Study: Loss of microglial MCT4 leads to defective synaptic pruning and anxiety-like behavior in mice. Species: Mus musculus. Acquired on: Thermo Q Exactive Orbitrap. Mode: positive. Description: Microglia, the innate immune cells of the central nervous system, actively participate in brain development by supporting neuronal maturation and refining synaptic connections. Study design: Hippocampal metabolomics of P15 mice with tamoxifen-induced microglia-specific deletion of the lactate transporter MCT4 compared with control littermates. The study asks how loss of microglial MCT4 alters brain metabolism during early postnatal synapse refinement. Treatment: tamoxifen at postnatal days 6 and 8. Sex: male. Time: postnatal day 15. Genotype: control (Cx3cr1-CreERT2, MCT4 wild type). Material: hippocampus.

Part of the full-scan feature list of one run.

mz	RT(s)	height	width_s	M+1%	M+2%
372.311	117	5.0e5	3	22	3
300.290	117	3.2e5	2	22	-
282.279	117	9.7e4	2	19	-
520.340	117	6.6e4	2	29	-
90.008	117	2.7e4	2	-	-
650.439	117	1.0e4	3	-	-
176.056	117	9.8e3	3	-	-
374.212	117	7.7e4	2	-	-
335.222	117	4.1e4	3	-	-
410.733	117	1.1e4	2	-	-
774.600	117	8.3e3	6	-	-
85.067	117	4.4e4	2	-	-
214.180	118	3.3e4	2	-	-
328.721	118	3.2e4	1	-	-
99.081	118	2.7e4	3	-	-
813.054	118	1.1e4	3	-	-
111.023	118	1.0e4	3	-	-
311.222	118	6.5e3	2	-	-
388.227	119	4.9e4	2	25	-
824.550	119	4.7e3	4	-	-
90.009	119	1.1e4	2	-	-
125.096	119	8.7e3	3	-	-
770.565	119	6.4e3	8	-	-
133.033	119	6.1e3	2	-	-
789.050	119	5.0e3	2	-	-
194.118	119	4.0e3	5	-	-
246.152	120	8.0e4	2	11	-
87.062	120	2.6e4	7	-	-
89.617	120	2.3e4	4	-	-
284.295	120	1.9e4	3	-	-
364.358	120	1.1e4	3	-	-
313.237	120	1.0e4	2	-	-
761.661	120	1.0e4	5	-	-
608.393	120	8.9e3	3	-	-
483.328	120	8.7e3	3	-	-
748.614	120	7.2e3	5	-	-
755.542	120	6.9e3	4	-	-
761.517	120	6.7e3	3	-	-
761.645	120	6.2e3	5	-	-
638.367	120	5.9e3	4	-	-
707.541	120	5.8e3	5	-	-
634.408	120	5.7e3	3	-	-
172.153	120	5.7e3	3	-	-
678.472	120	5.6e3	4	-	-
87.174	120	5.5e3	5	-	-
778.538	120	5.5e3	10	-	-
719.578	120	5.4e3	6	-	-
769.593	120	5.3e3	4	-	-
754.571	120	5.2e3	4	-	-
741.527	120	5.0e3	9	-	-
834.535	120	4.7e3	4	-	-
779.578	120	4.5e3	11	-	-
703.575	120	4.4e3	3	-	-
165.983	120	4.0e3	2	-	-
820.527	120	6.7e3	4	-	-
791.627	120	4.7e3	6	-	-
163.076	120	4.2e4	3	-	-
136.022	120	9.7e3	2	-	-
110.522	121	9.6e4	3	-	-
109.023	121	7.1e4	3	-	-
261.110	121	4.0e4	2	-	-
239.128	121	3.4e4	2	-	-
746.513	121	3.0e3	9	-	-
144.982	121	4.3e5	2	-	-
223.064	121	1.3e5	2	-	-
228.196	121	7.9e4	2	-	-
104.107	121	6.7e4	2	-	-
90.977	121	3.7e4	2	-	-
74.071	121	3.7e4	2	-	-
86.097	121	2.6e4	2	-	-
307.227	121	2.6e4	2	-	-
122.925	121	2.1e4	3	-	-
398.327	121	1.7e4	6	24	-
89.617	121	1.6e4	6	-	-
217.105	121	1.4e4	3	-	-
325.238	121	1.3e4	3	-	-
81.617	121	1.3e4	3	-	-
242.926	121	1.3e4	3	-	-
760.513	121	1.3e4	7	-	-
518.322	121	1.2e4	2	-	-
106.951	121	1.2e4	4	-	-
296.147	121	1.1e4	4	-	-
87.399	121	1.0e4	6	-	-
226.952	121	1.0e4	3	-	-
566.345	121	8.1e3	4	-	-
173.079	121	7.7e3	3	-	-
258.900	121	7.6e3	4	-	-
304.300	121	7.4e3	4	-	-
156.042	121	7.1e3	3	-	-
105.954	121	7.0e3	4	-	-
233.079	121	5.9e3	4	-	-
81.729	121	5.9e3	6	-	-
189.053	121	5.8e3	2	-	-
782.644	121	5.8e3	3	-	-
152.047	121	5.7e3	4	-	-
108.081	121	5.5e3	3	-	-
679.511	121	4.3e3	4	-	-
256.152	121	3.8e3	2	-	-
403.237	121	3.2e3	8	-	-
728.523	121	3.0e3	4	-	-
80.501	121	2.7e3	4	-	-
496.340	122	3.2e5	3	27	4
782.628	122	4.6e3	3	-	-
444.257	122	4.0e3	4	-	-
760.678	122	3.7e3	6	-	-
155.155	122	3.0e3	5	-	-
581.365	122	3.0e3	5	-	-
857.583	122	2.5e3	4	-	-
81.617	123	9.4e3	5	-	-
401.342	124	4.3e3	4	-	-
823.543	124	2.3e3	4	-	-
418.252	124	2.3e3	3	-	-
225.196	124	2.7e4	2	-	-
289.216	124	8.5e3	2	-	-
789.525	124	2.4e3	5	-	-
844.584	124	2.4e3	6	-	-
158.154	125	7.3e4	2	-	-
267.174	125	1.2e4	2	-	-
343.296	125	9.8e3	3	-	-
878.570	125	5.3e3	8	68	-
811.038	125	3.6e3	5	-	-
87.174	125	2.4e3	4	-	-
433.725	125	2.3e3	8	-	-
716.524	125	2.3e3	4	-	-
415.212	126	4.9e4	2	-	-
89.507	126	2.5e4	3	-	-
252.232	126	5.6e3	2	-	-
818.568	126	3.0e3	3	-	-
821.530	126	2.7e3	4	53	-
420.283	126	2.4e3	4	-	-
846.542	126	2.4e3	5	-	-
144.982	126	1.9e5	2	-	-
172.170	126	7.5e3	2	-	-
602.273	126	4.3e3	5	50	-
84.067	126	3.6e3	3	-	-
111.541	126	2.6e3	3	-	-
105.042	127	9.7e4	2	-	-
812.523	127	2.0e4	10	70	-
122.925	127	1.2e4	5	-	-
79.990	127	8.9e3	3	-	-
343.267	127	5.4e3	4	-	-
110.024	127	4.4e3	4	-	-
143.061	127	4.2e3	4	-	-
314.269	127	3.3e3	3	-	-
174.938	127	2.9e3	12	-	-
422.762	127	2.3e3	5	-	-
424.778	127	2.2e3	3	-	-
260.168	127	5.8e3	3	-	-
374.319	127	3.7e3	5	-	-
788.552	127	2.6e3	5	-	-
443.757	127	2.2e3	7	-	-
113.071	128	5.5e4	2	-	-
81.045	128	3.8e4	2	-	-
117.066	128	1.9e4	2	-	-
75.055	128	8.8e3	3	-	-
268.227	128	2.8e3	2	-	-
90.009	128	2.6e3	4	-	-
154.990	128	1.1e5	11	-	-
122.547	128	3.2e4	4	-	-
208.040	128	3.0e3	7	-	-
223.064	129	1.9e4	2	-	-
278.248	129	5.9e3	2	-	-
364.358	129	3.7e3	6	-	-
571.429	129	3.4e3	2	-	-
89.953	129	2.5e3	2	-	-
294.243	130	5.5e3	2	-	-
90.977	131	1.2e4	2	-	-
217.105	131	7.3e3	5	-	-
173.079	131	7.0e3	5	-	-
281.248	131	5.4e3	3	-	-
299.259	131	5.1e3	2	-	-
144.976	131	3.0e3	4	-	-
104.107	131	4.6e4	2	-	-
84.066	131	2.2e3	4	-	-
83.058	132	1.2e4	4	-	-
179.093	132	1.2e4	2	-	-
256.152	133	4.7e3	4	-	-
848.557	133	3.4e3	6	-	-
132.056	133	2.4e3	5	-	-
186.185	133	2.4e3	4	-	-
847.545	133	2.3e3	4	-	-
90.977	133	1.4e4	2	-	-
281.190	133	6.7e3	2	-	-
144.988	133	3.0e3	4	-	-
89.953	133	3.0e3	4	-	-
185.115	133	2.1e3	13	-	-
280.264	134	1.2e5	2	20	-
104.107	134	6.7e4	2	7	-
114.066	134	5.6e4	3	-	-
84.508	134	4.9e4	3	-	-
263.237	134	7.8e3	2	-	-
137.046	134	7.1e3	10	-	-
90.177	134	3.2e3	4	-	-
118.032	134	2.2e3	15	-	-
328.275	134	2.2e3	6	-	-
267.173	134	2.2e4	2	-	-
342.337	134	7.1e3	5	-	-
381.110	135	1.4e4	2	-	-
200.201	135	1.3e4	2	-	-
118.065	135	8.3e3	2	-	-
385.347	135	3.8e3	3	-	-
550.629	135	2.9e3	6	49	-
141.959	135	2.4e3	24	-	-
146.981	136	2.6e5	11	-	-
105.042	136	1.7e5	4	-	-
296.259	136	1.1e5	2	21	-
163.076	136	7.7e4	2	-	-
140.082	136	5.3e4	2	-	-
365.136	136	4.5e4	2	-	-
113.071	136	3.8e4	2	-	-
74.071	136	3.8e4	2	-	-
343.155	136	3.8e4	2	-	-
81.045	136	3.4e4	2	-	-
482.324	136	3.1e4	11	30	6
86.097	136	2.3e4	2	-	-
522.356	136	2.1e4	11	29	-
100.063	136	2.0e4	3	-	-
103.955	136	1.8e4	6	-	-
744.554	136	1.4e4	11	-	-
448.342	136	1.2e4	7	27	-
71.061	136	1.0e4	3	-	-
327.272	136	1.0e4	14	-	-
814.539	136	9.8e3	7	44	-
102.034	136	9.7e3	16	-	-
318.241	136	8.9e3	3	-	-
760.643	136	8.4e3	4	-	-
89.841	136	7.7e3	8	-	-
760.657	136	7.4e3	6	-	-
258.900	136	6.2e3	3	-	-
81.617	136	6.2e3	6	-	-
781.558	136	6.0e3	4	-	-
89.617	136	5.8e3	7	-	-
279.232	136	5.6e3	2	-	-
117.066	136	5.3e3	3	-	-
87.399	136	4.9e3	6	-	-
302.306	136	4.1e3	11	-	-
90.177	136	3.9e3	3	-	-
89.953	136	3.8e3	4	-	-
124.923	136	3.4e3	8	-	-
89.729	136	3.1e3	6	-	-
87.622	136	2.5e3	11	-	-
87.510	136	2.4e3	3	-	-
276.872	136	2.3e3	4	-	-
727.546	136	2.3e3	16	-	-
87.173	136	2.2e3	5	-	-
147.978	136	2.2e3	5	-	-
679.511	136	2.1e3	13	-	-
797.588	136	2.1e3	7	-	-
738.508	136	1.6e4	13	50	-
799.545	136	8.2e3	8	-	-
779.578	136	4.3e3	5	-	-
706.537	136	4.2e3	3	-	-
155.994	136	3.9e3	9	-	-
118.123	136	3.0e3	5	-	-
81.729	136	2.6e3	5	-	-
743.542	136	2.3e3	5	-	-
795.610	136	2.2e3	6	64	-
426.823	136	2.2e3	8	-	-
478.836	136	2.1e3	7	-	-
226.217	137	2.4e4	2	-	-
557.095	138	4.9e4	5	51	36
536.166	138	2.5e4	4	50	27
519.139	138	5.9e3	4	36	32
541.121	138	5.6e3	5	49	-
144.977	138	3.8e3	5	-	-
372.348	138	3.4e3	5	-	-
90.177	138	3.3e3	2	-	-
89.729	138	2.5e3	5	-	-
321.316	139	6.3e3	3	-	-
312.326	139	3.6e3	2	-	-
69.045	139	2.0e4	9	-	-
101.074	139	2.7e3	4	-	-
90.008	139	2.6e3	6	-	-
342.861	139	2.4e3	11	-	-
84.584	139	2.3e3	2	-	-
345.283	140	2.1e3	14	-	-
84.064	140	8.7e4	4	-	-
87.398	140	4.2e3	4	-	-
81.728	140	2.1e3	10	-	-
152.022	141	5.3e3	6	-	-
124.087	142	9.5e4	18	-	-
104.107	142	8.5e4	2	-	-
298.274	142	4.3e4	2	-	-
74.071	142	4.0e4	3	-	-
122.925	142	3.1e4	2	-	-
280.264	142	2.9e4	2	-	-
79.990	142	2.8e4	2	-	-
86.097	142	2.5e4	2	-	-
90.977	142	2.1e4	2	-	-
84.619	142	1.8e4	8	-	-
84.057	142	1.7e4	5	-	-
89.507	142	1.5e4	3	-	-
106.951	142	1.1e4	2	-	-
283.263	142	6.6e3	5	-	-
342.337	142	5.4e3	3	-	-
156.042	142	5.1e3	4	-	-
840.554	142	4.0e3	9	-	-
299.258	142	3.8e3	5	-	-
90.177	142	3.6e3	4	-	-
89.953	142	3.3e3	6	-	-
174.938	142	3.3e3	4	-	-
115.070	142	3.1e3	12	-	-
106.039	142	2.6e3	5	-	-
81.988	142	2.5e3	7	-	-
367.336	142	1.7e4	3	-	-
305.269	142	7.5e3	3	-	-
322.296	142	5.1e3	2	-	-
84.731	142	4.3e3	9	-	-
722.507	142	3.3e3	3	-	-
278.248	143	1.1e4	3	-	-
261.243	143	3.2e3	2	-	-
650.440	144	3.0e3	12	-	-
120.026	144	2.8e3	3	-	-
328.275	144	2.7e3	4	-	-
387.363	144	2.5e3	3	-	-
112.021	144	2.2e3	17	-	-
526.293	145	4.4e4	5	30	-
172.133	145	8.6e3	3	-	-
83.055	145	4.1e3	7	-	-
89.953	145	3.1e3	3	-	-
109.101	145	2.7e3	4	-	-
800.547	145	4.3e3	6	-	-
130.050	145	2.2e3	21	-	-
742.538	146	5.1e3	6	38	-
74.071	147	4.6e4	2	-	-
89.953	147	3.5e3	3	-	-
429.271	147	2.5e3	3	-	-
148.061	147	2.1e3	6	-	-
105.042	148	3.3e5	2	4	-
84.064	148	1.5e5	15	-	-
104.107	148	1.4e5	2	5	-
114.066	148	9.1e4	2	-	-
554.288	148	7.5e4	3	33	7
69.045	148	4.7e4	8	-	-
122.925	148	3.9e4	2	-	-
79.990	148	3.7e4	2	-	-
798.542	148	3.3e4	5	40	-
90.977	148	2.7e4	3	-	-
103.955	148	2.5e4	3	-	-
84.057	148	2.3e4	9	-	-
102.091	148	2.2e4	2	-	-
74.097	148	1.8e4	13	-	-
424.342	148	1.6e4	4	30	-
258.900	148	1.5e4	2	-	-
704.523	148	1.4e4	6	43	28
106.951	148	1.4e4	2	-	-
84.506	148	1.2e4	12	-	-
105.954	148	1.2e4	2	-	-
89.507	148	1.1e4	3	-	-
274.873	148	1.1e4	2	-	-
242.926	148	1.0e4	2	-	-
118.086	148	9.0e3	3	-	-
152.022	148	8.7e3	3	-	-
217.105	148	8.2e3	2	-	-
145.980	148	7.5e3	2	-	-
359.241	148	7.3e3	5	-	-
190.912	148	6.8e3	3	-	-
108.081	148	6.1e3	2	-	-
136.022	148	6.1e3	15	-	-
375.215	148	6.0e3	3	-	-
81.617	148	5.7e3	6	-	-
206.886	148	5.6e3	3	-	-
354.319	148	5.5e3	2	-	-
339.346	148	5.4e3	3	-	-
90.177	148	4.9e3	6	-	-
226.951	148	4.7e3	3	-	-
478.836	148	4.4e3	5	-	-
824.557	148	4.4e3	3	-	-
822.532	148	4.1e3	3	-	-
494.810	148	3.9e3	4	-	-
410.849	148	3.8e3	4	-	-
844.526	148	3.5e3	9	-	-
326.887	148	3.5e3	4	-	-
866.528	148	3.3e3	8	-	-
838.539	148	3.3e3	5	69	-
101.067	148	3.3e3	5	-	-
394.874	148	3.3e3	6	-	-
101.075	148	3.3e3	5	-	-
132.048	148	3.2e3	4	-	-
381.330	148	2.8e3	4	-	-
90.055	148	2.7e3	11	-	-
87.510	148	2.6e3	7	-	-
864.647	148	2.5e3	2	-	-
779.542	148	2.4e3	18	-	-
147.978	148	2.3e3	4	-	-
215.980	148	2.3e3	3	-	-
136.048	148	2.2e3	5	-	-
397.325	148	2.1e3	12	-	-
228.232	148	8.7e4	2	15	-
84.508	148	5.3e4	3	-	-
816.555	148	3.6e4	8	43	15
86.951	148	2.9e4	6	-	-
84.619	148	2.4e4	4	-	-
732.555	148	1.7e4	4	-	-
838.632	148	1.4e4	5	-	-
813.617	148	1.2e4	5	-	-
89.841	148	9.0e3	6	-	-
330.228	148	6.9e3	3	-	-
184.074	148	6.7e3	6	-	-
89.617	148	5.8e3	4	-	-
